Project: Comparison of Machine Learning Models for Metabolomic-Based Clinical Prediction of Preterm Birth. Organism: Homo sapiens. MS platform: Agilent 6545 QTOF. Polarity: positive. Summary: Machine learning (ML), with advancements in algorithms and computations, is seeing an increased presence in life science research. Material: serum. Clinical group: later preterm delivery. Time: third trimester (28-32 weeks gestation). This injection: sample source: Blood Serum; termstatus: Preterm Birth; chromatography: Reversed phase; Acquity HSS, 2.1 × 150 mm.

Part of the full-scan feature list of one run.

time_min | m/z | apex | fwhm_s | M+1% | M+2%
3.36 | 525.220 | 5.2e2 | 2 | - | -
3.36 | 145.086 | 2.5e3 | 3 | - | -
3.36 | 363.131 | 2.2e3 | 3 | - | -
3.36 | 173.065 | 1.6e3 | 3 | 18 | -
3.36 | 277.116 | 1.1e3 | 6 | - | -
3.36 | 391.131 | 8.2e2 | 2 | - | -
3.36 | 110.012 | 7.1e2 | 5 | - | -
3.36 | 164.061 | 7.0e2 | 2 | - | -
3.37 | 109.064 | 1.3e3 | 4 | - | -
3.37 | 167.067 | 1.2e3 | 3 | - | -
3.37 | 171.099 | 1.1e3 | 3 | - | -
3.37 | 282.131 | 5.8e2 | 7 | - | -
3.37 | 138.043 | 5.2e2 | 4 | - | -
3.37 | 260.149 | 4.0e3 | 5 | 11 | -
3.37 | 225.109 | 1.8e3 | 6 | - | -
3.37 | 334.173 | 1.2e3 | 3 | - | -
3.37 | 349.138 | 9.1e2 | 6 | - | -
3.37 | 124.041 | 9.0e2 | 4 | - | -
3.37 | 203.027 | 8.1e2 | 6 | - | -
3.37 | 275.083 | 6.8e2 | 4 | - | -
3.37 | 103.528 | 6.0e2 | 4 | - | -
3.37 | 408.159 | 5.3e2 | 2 | - | -
3.38 | 432.209 | 1.8e3 | 6 | 22 | -
3.38 | 170.081 | 8.6e2 | 4 | - | -
3.39 | 485.357 | 3.0e3 | 3 | 26 | -
3.39 | 163.034 | 2.4e3 | 4 | - | -
3.39 | 184.097 | 2.1e3 | 3 | - | -
3.39 | 425.188 | 1.5e3 | 3 | - | -
3.39 | 265.115 | 6.5e2 | 7 | - | -
3.39 | 521.334 | 6.0e2 | 4 | - | -
3.39 | 367.183 | 2.4e3 | 8 | 15 | -
3.39 | 202.108 | 2.0e3 | 3 | - | -
3.39 | 211.144 | 1.5e3 | 4 | - | -
3.39 | 395.177 | 1.5e3 | 4 | 22 | -
3.39 | 255.120 | 1.0e3 | 4 | - | -
3.39 | 228.127 | 9.5e2 | 1 | - | -
3.39 | 202.047 | 9.2e2 | 4 | - | -
3.40 | 321.141 | 2.4e3 | 3 | 25 | -
3.40 | 225.122 | 1.5e3 | 3 | - | -
3.40 | 156.102 | 5.9e2 | 4 | - | -
3.41 | 120.080 | 2.8e3 | 4 | - | -
3.41 | 178.084 | 2.1e3 | 7 | - | -
3.41 | 294.144 | 1.1e3 | 6 | - | -
3.41 | 299.159 | 8.8e2 | 4 | - | -
3.41 | 323.100 | 4.0e3 | 3 | 9 | -
3.41 | 277.105 | 1.6e3 | 2 | - | -
3.41 | 287.109 | 1.1e3 | 10 | - | -
3.41 | 267.170 | 8.6e2 | 3 | - | -
3.41 | 139.553 | 6.4e2 | 3 | - | -
3.41 | 228.092 | 6.3e2 | 4 | - | -
3.42 | 107.541 | 7.4e2 | 3 | - | -
3.42 | 219.054 | 1.1e3 | 4 | - | -
3.43 | 135.101 | 3.9e3 | 3 | - | -
3.43 | 166.085 | 3.4e3 | 4 | 9 | -
3.43 | 104.518 | 1.6e3 | 3 | - | -
3.43 | 259.048 | 1.1e3 | 3 | - | -
3.43 | 144.102 | 1.0e3 | 3 | - | -
3.43 | 148.028 | 5.6e2 | 2 | - | -
3.43 | 89.060 | 5.4e2 | 3 | - | -
3.43 | 173.018 | 4.2e3 | 3 | - | -
3.43 | 111.044 | 4.0e3 | 3 | - | -
3.43 | 167.001 | 2.3e3 | 4 | - | -
3.43 | 185.012 | 1.3e3 | 3 | - | -
3.43 | 569.292 | 1.1e3 | 4 | - | -
3.43 | 115.076 | 7.8e2 | 4 | - | -
3.43 | 73.065 | 6.8e2 | 3 | - | -
3.43 | 87.028 | 6.4e2 | 3 | - | -
3.44 | 205.044 | 2.0e3 | 4 | - | -
3.44 | 130.028 | 6.0e2 | 4 | - | -
3.44 | 120.531 | 5.5e2 | 4 | - | -
3.45 | 117.102 | 2.3e3 | 4 | - | -
3.45 | 180.063 | 7.7e2 | 6 | - | -
3.45 | 693.366 | 7.2e2 | 4 | - | -
3.45 | 346.173 | 7.1e2 | 6 | - | -
3.45 | 151.036 | 6.7e2 | 9 | - | -
3.45 | 241.155 | 1.1e3 | 4 | - | -
3.45 | 371.090 | 5.8e2 | 2 | - | -
3.46 | 200.128 | 3.9e3 | 3 | - | -
3.46 | 390.199 | 3.5e3 | 12 | 17 | -
3.46 | 267.133 | 2.5e3 | 5 | 14 | -
3.46 | 249.061 | 2.2e3 | 5 | - | -
3.46 | 253.128 | 1.7e3 | 4 | - | -
3.46 | 203.054 | 1.0e3 | 5 | - | -
3.46 | 406.194 | 6.2e2 | 2 | - | -
3.46 | 295.158 | 6.1e2 | 5 | - | -
3.47 | 143.072 | 2.2e3 | 4 | - | -
3.47 | 441.331 | 1.9e3 | 3 | 30 | -
3.47 | 270.154 | 1.3e3 | 3 | - | -
3.47 | 117.057 | 1.3e3 | 4 | - | -
3.47 | 589.307 | 7.8e2 | 2 | - | -
3.47 | 431.167 | 7.0e2 | 2 | - | -
3.47 | 152.082 | 5.3e2 | 3 | - | -
3.47 | 394.233 | 3.2e3 | 8 | 20 | -
3.47 | 209.078 | 3.0e3 | 4 | - | -
3.47 | 130.065 | 2.8e3 | 4 | 13 | -
3.47 | 160.076 | 1.6e3 | 4 | - | -
3.47 | 379.183 | 1.5e3 | 4 | 26 | -
3.47 | 142.065 | 1.5e3 | 3 | - | -
3.47 | 302.147 | 1.2e3 | 4 | - | -
3.47 | 270.095 | 1.1e3 | 4 | - | -
3.47 | 289.049 | 9.3e2 | 4 | - | -
3.47 | 142.539 | 8.3e2 | 3 | - | -
3.47 | 447.132 | 6.4e2 | 3 | - | -
3.48 | 291.076 | 1.3e3 | 4 | - | -
3.48 | 115.054 | 8.3e2 | 4 | - | -
3.48 | 635.324 | 5.6e2 | 9 | - | -
3.48 | 238.107 | 1.2e3 | 8 | - | -
3.49 | 229.104 | 3.3e3 | 5 | 11 | -
3.49 | 356.167 | 7.6e2 | 6 | - | -
3.49 | 235.105 | 7.5e2 | 4 | - | -
3.49 | 335.090 | 6.1e2 | 5 | - | -
3.50 | 223.057 | 2.7e3 | 4 | - | -
3.50 | 301.125 | 2.3e3 | 4 | - | -
3.50 | 431.225 | 1.8e3 | 4 | - | -
3.50 | 217.068 | 1.0e3 | 3 | - | -
3.50 | 256.115 | 7.4e2 | 5 | - | -
3.50 | 200.090 | 1.2e3 | 3 | - | -
3.50 | 161.065 | 1.1e3 | 3 | - | -
3.50 | 515.282 | 1.1e3 | 3 | 30 | -
3.50 | 237.109 | 9.5e2 | 4 | - | -
3.50 | 283.173 | 5.9e2 | 3 | - | -
3.51 | 289.125 | 1.9e3 | 4 | - | -
3.51 | 373.191 | 7.9e2 | 16 | - | -
3.51 | 114.091 | 2.0e3 | 3 | - | -
3.51 | 464.236 | 1.7e3 | 4 | 25 | -
3.51 | 554.291 | 1.0e3 | 3 | - | -
3.51 | 269.099 | 8.8e2 | 13 | - | -
3.52 | 185.115 | 2.0e3 | 3 | - | -
3.52 | 193.084 | 2.0e3 | 4 | - | -
3.52 | 299.112 | 5.6e2 | 5 | - | -
3.53 | 233.063 | 3.9e3 | 3 | - | -
3.53 | 197.128 | 9.6e2 | 7 | - | -
3.53 | 177.050 | 5.2e2 | 3 | - | -
3.53 | 236.128 | 2.5e3 | 3 | 13 | -
3.53 | 281.112 | 1.3e3 | 4 | - | -
3.53 | 167.031 | 6.2e2 | 5 | - | -
3.53 | 113.023 | 5.5e2 | 6 | - | -
3.54 | 445.241 | 3.8e3 | 3 | 19 | -
3.54 | 119.086 | 3.5e3 | 3 | - | -
3.54 | 109.101 | 3.3e3 | 3 | - | -
3.54 | 155.107 | 2.1e3 | 4 | - | -
3.54 | 173.107 | 1.6e3 | 3 | - | -
3.54 | 189.123 | 1.2e3 | 3 | - | -
3.54 | 93.070 | 1.0e3 | 3 | - | -
3.54 | 95.049 | 1.0e3 | 5 | - | -
3.54 | 284.160 | 7.9e2 | 3 | - | -
3.54 | 136.111 | 7.8e2 | 4 | - | -
3.54 | 102.091 | 5.9e2 | 4 | - | -
3.55 | 199.157 | 4.2e3 | 3 | 24 | -
3.55 | 91.054 | 4.2e3 | 3 | 8 | -
3.55 | 253.154 | 9.2e2 | 4 | - | -
3.55 | 335.157 | 8.0e2 | 8 | - | -
3.55 | 397.305 | 6.9e2 | 3 | - | -
3.55 | 388.183 | 5.9e2 | 5 | - | -
3.55 | 337.173 | 1.8e3 | 5 | 18 | -
3.55 | 167.068 | 8.2e2 | 5 | - | -
3.55 | 216.097 | 7.3e2 | 4 | - | -
3.55 | 127.039 | 6.1e2 | 6 | - | -
3.56 | 231.170 | 1.8e3 | 4 | - | -
3.56 | 575.303 | 5.2e2 | 7 | - | -
3.56 | 404.214 | 2.5e3 | 8 | - | -
3.56 | 189.013 | 2.0e3 | 5 | - | -
3.56 | 341.057 | 1.2e3 | 3 | - | -
3.56 | 319.075 | 7.3e2 | 3 | - | -
3.56 | 346.160 | 7.2e2 | 2 | - | -
3.56 | 291.133 | 7.0e2 | 7 | - | -
3.57 | 144.174 | 3.8e3 | 4 | - | -
3.57 | 171.063 | 2.8e3 | 4 | - | -
3.57 | 138.091 | 6.3e2 | 4 | - | -
3.57 | 237.004 | 5.7e2 | 5 | - | -
3.57 | 131.036 | 3.5e3 | 5 | - | -
3.57 | 193.045 | 1.9e3 | 4 | - | -
3.57 | 106.027 | 1.1e3 | 4 | - | -
3.57 | 457.141 | 9.8e2 | 3 | - | -
3.57 | 412.056 | 6.8e2 | 3 | - | -
3.57 | 260.011 | 5.7e2 | 5 | - | -
3.57 | 451.124 | 5.6e2 | 2 | - | -
3.57 | 201.991 | 5.5e2 | 4 | - | -
3.58 | 479.122 | 3.5e3 | 2 | 13 | -
3.58 | 215.075 | 1.8e3 | 2 | 22 | -
3.58 | 321.062 | 1.4e3 | 3 | - | -
3.58 | 473.106 | 1.0e3 | 3 | - | -
3.58 | 391.127 | 9.1e2 | 3 | - | -
3.58 | 429.142 | 7.3e2 | 2 | - | -
3.58 | 202.999 | 5.7e2 | 4 | - | -
3.58 | 315.051 | 5.6e2 | 3 | - | -
3.58 | 131.070 | 5.6e2 | 3 | - | -
3.58 | 314.044 | 5.1e2 | 2 | - | -
3.58 | 261.064 | 3.8e3 | 4 | 9 | -
3.58 | 226.015 | 2.4e3 | 4 | - | -
3.58 | 379.133 | 1.6e3 | 3 | - | -
3.58 | 126.039 | 1.3e3 | 5 | - | -
3.58 | 582.298 | 1.3e3 | 3 | - | -
3.58 | 631.167 | 6.7e2 | 2 | - | -
3.58 | 215.023 | 6.6e2 | 4 | - | -
3.58 | 320.165 | 6.5e2 | 11 | - | -
3.58 | 262.145 | 6.2e2 | 3 | - | -
3.58 | 191.008 | 5.9e2 | 4 | - | -
3.58 | 196.067 | 5.3e2 | 2 | - | -
3.59 | 187.096 | 1.6e3 | 4 | - | -
